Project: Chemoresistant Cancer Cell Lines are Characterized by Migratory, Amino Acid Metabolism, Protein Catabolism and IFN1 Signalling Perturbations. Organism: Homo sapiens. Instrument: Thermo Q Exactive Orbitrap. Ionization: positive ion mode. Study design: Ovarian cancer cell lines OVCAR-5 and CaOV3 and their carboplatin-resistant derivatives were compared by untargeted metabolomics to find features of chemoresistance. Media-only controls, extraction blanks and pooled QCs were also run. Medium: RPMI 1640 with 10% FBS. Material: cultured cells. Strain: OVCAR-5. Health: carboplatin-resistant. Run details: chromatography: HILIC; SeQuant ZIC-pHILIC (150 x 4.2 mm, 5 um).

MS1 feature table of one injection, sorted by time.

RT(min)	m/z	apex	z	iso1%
21.91	191.103	9.7e5	1	11
21.93	155.127	3.4e6	-	-
21.93	358.200	2.4e6	1	16
21.93	129.102	6.4e5	-	-
21.93	137.103	6.0e5	-	-
21.93	710.220	5.6e5	-	-
21.95	191.077	5.5e5	-	-
22.43	97.991	6.0e5	-	-
22.69	97.991	6.5e5	-	-
22.78	138.074	2.4e6	-	-
22.95	175.094	8.3e5	-	-
23.03	175.089	7.7e5	-	-
23.12	709.934	7.9e5	-	-
23.16	175.176	9.9e5	-	-
23.16	621.442	5.6e5	-	-
23.17	175.145	1.9e6	-	-
23.17	116.071	1.9e6	-	-
23.17	175.062	8.5e5	-	-
23.19	387.210	1.0e6	-	-
23.19	176.298	5.4e5	-	-
23.20	197.101	2.5e6	-	-
23.22	130.098	2.1e6	-	-
23.22	144.992	6.0e5	-	-
23.22	709.791	5.9e5	-	-
23.25	371.212	1.0e6	-	-
23.26	175.149	1.6e6	-	-
23.26	411.144	6.0e5	-	-
23.26	621.193	5.6e5	-	-
23.28	350.233	5.9e5	-	-
23.31	175.184	9.0e5	-	-
23.31	146.985	5.6e5	-	-
23.34	175.094	2.3e6	-	-
23.34	175.140	2.0e6	-	-
23.37	175.085	5.4e5	-	-
23.45	175.090	8.1e5	-	-
23.56	97.991	8.6e5	-	-
23.56	144.970	6.7e5	-	-
23.56	175.094	5.7e5	-	-
23.58	144.994	6.2e5	-	-
23.75	189.135	2.4e6	1	7
24.36	212.129	5.7e5	-	-
24.46	212.112	5.8e5	-	-
24.68	212.061	5.5e5	-	-
24.76	119.040	5.7e5	-	-
25.01	212.128	5.4e5	-	-
25.03	212.112	6.0e5	-	-
25.25	212.060	5.8e5	-	-
25.27	123.955	1.6e6	-	-
25.43	212.128	6.8e5	-	-
25.50	121.958	2.6e6	1	3
25.78	212.087	1.8e6	-	-
25.87	212.061	6.3e5	-	-
25.90	212.134	6.6e5	-	-
26.22	220.191	1.1e6	1	12
26.22	185.154	7.7e5	-	-
26.22	203.164	6.2e5	-	-
26.29	97.992	6.8e5	-	-
26.29	212.062	5.5e5	-	-
26.37	97.991	6.5e5	-	-
26.40	138.985	6.3e5	-	-
26.46	125.954	1.2e6	-	-
26.65	212.087	2.0e6	-	-
26.65	97.992	5.9e5	-	-
26.94	234.077	1.8e6	-	-
26.98	161.096	1.0e6	-	-
26.98	165.055	7.1e5	-	-
27.00	312.217	1.1e6	1	22
27.00	274.932	8.8e5	-	-
27.00	196.954	7.4e5	-	-
27.02	411.780	3.5e6	1	8
27.02	171.113	2.7e6	-	-
27.02	211.913	1.8e6	-	-
27.02	209.915	1.8e6	-	-
27.02	269.976	1.7e6	-	-
27.02	300.846	1.5e6	-	-
27.02	283.818	1.0e6	-	-
27.02	104.071	9.5e5	-	-
27.02	323.850	9.0e5	-	-
27.02	389.778	8.4e5	-	-
27.02	301.830	7.1e5	-	-
27.02	156.077	6.8e5	-	-
27.02	183.065	6.6e5	-	-
27.02	274.238	6.1e5	-	-
27.02	302.844	6.1e5	-	-
27.02	299.831	6.0e5	-	-
27.02	89.940	5.8e5	-	-
27.02	191.999	5.5e5	-	-
27.03	210.899	3.0e6	1	5
27.03	221.897	2.9e6	-	-
27.03	219.899	2.8e6	-	-
27.03	502.711	2.6e6	1	14
27.03	187.883	1.9e6	-	-
27.03	189.881	1.8e6	-	-
27.03	194.886	1.8e6	-	-
27.03	236.917	1.3e6	-	-
27.03	310.830	1.2e6	-	-
27.03	500.713	1.2e6	-	-
27.03	298.847	1.2e6	-	-
27.03	328.842	1.2e6	-	-
27.03	257.211	1.1e6	-	-
27.03	506.707	1.1e6	-	-
27.03	243.196	9.8e5	-	-
27.03	308.832	9.0e5	-	-
27.03	593.642	8.5e5	-	-
27.03	591.643	8.0e5	-	-
27.03	281.820	7.2e5	-	-
27.03	214.895	6.7e5	-	-
27.03	223.895	6.7e5	-	-
27.03	312.828	6.4e5	-	-
27.03	120.982	6.1e5	-	-
27.03	710.221	6.1e5	-	-
27.03	595.640	5.9e5	-	-
27.03	285.816	5.5e5	-	-
27.03	330.264	5.3e5	-	-
27.08	176.962	2.5e6	-	-
27.08	313.983	1.9e6	1	15
27.08	391.960	9.1e5	-	-
27.08	194.085	6.9e5	-	-
27.08	233.967	6.8e5	-	-
27.08	212.112	6.2e5	-	-
27.08	254.939	6.0e5	-	-
27.08	212.122	5.4e5	-	-
27.09	349.265	3.0e6	2	39
27.09	257.152	1.0e6	-	-
27.09	346.982	9.5e5	-	-
27.09	311.945	5.3e5	-	-
27.11	174.001	6.8e5	-	-
27.12	194.118	1.3e6	-	-
27.15	278.212	1.4e6	-	-
27.15	197.017	7.8e5	-	-
27.15	249.185	6.7e5	-	-
27.17	158.154	2.6e6	-	-
27.17	327.008	1.5e6	-	-
27.17	119.040	1.2e6	-	-
27.17	304.248	1.1e6	-	-
27.17	223.096	9.3e5	-	-
27.17	362.788	7.9e5	-	-
27.17	192.138	7.0e5	-	-
27.19	329.005	1.5e6	-	-
27.19	343.154	1.1e6	-	-
27.19	313.176	7.2e5	-	-
27.20	316.284	2.2e6	1	32
27.20	331.254	1.8e6	-	-
27.20	497.338	1.3e6	-	-
27.20	360.180	1.2e6	-	-
27.20	277.230	1.1e6	-	-
27.20	340.204	9.9e5	-	-
27.20	331.002	6.4e5	-	-
27.20	327.846	5.3e5	-	-
27.22	149.023	1.9e6	-	-
27.22	340.326	1.1e6	-	-
27.22	453.447	1.0e6	-	-
27.22	199.169	8.1e5	-	-
27.23	566.428	7.0e5	-	-
27.23	198.001	5.6e5	-	-
27.25	277.199	1.9e6	-	-
27.25	97.684	8.3e5	-	-
27.25	280.163	6.7e5	-	-
27.25	595.640	5.4e5	-	-
27.26	414.781	6.3e5	-	-
27.26	112.087	5.3e5	-	-
27.28	394.314	7.3e5	-	-
27.28	120.024	6.3e5	-	-
27.29	212.164	9.0e5	-	-
27.29	155.118	6.4e5	-	-
27.31	331.756	9.8e5	-	-
27.31	340.315	9.6e5	-	-
27.31	271.227	7.7e5	-	-
27.32	143.040	1.9e6	-	-
27.32	416.267	7.2e5	-	-
27.34	239.128	2.9e6	-	-
27.34	273.237	8.8e5	-	-
27.35	232.191	2.9e6	-	-
27.35	393.311	2.1e6	-	-
27.35	289.257	1.8e6	-	-
27.35	253.179	7.0e5	-	-
27.37	163.075	1.8e6	-	-
27.37	249.206	1.5e6	-	-
27.37	453.465	1.4e6	-	-
27.37	227.139	1.1e6	-	-
27.37	266.233	9.9e5	-	-
27.37	365.206	8.2e5	-	-
27.38	260.222	2.1e6	-	-
27.38	725.571	1.8e6	-	-
27.38	215.175	1.4e6	-	-
27.38	196.170	9.1e5	-	-
27.38	356.276	7.3e5	-	-
27.40	100.112	1.8e6	-	-
27.40	294.206	1.1e6	-	-
27.40	227.206	8.2e5	-	-
27.40	352.306	5.4e5	-	-
27.41	476.329	2.1e6	-	-
27.41	227.199	1.9e6	-	-
27.41	679.631	1.6e6	-	-
27.41	340.303	1.5e6	-	-
27.41	699.544	1.4e6	-	-
27.41	361.244	1.3e6	-	-
27.41	265.104	9.3e5	-	-
27.41	212.106	8.9e5	-	-
27.41	208.170	7.0e5	-	-
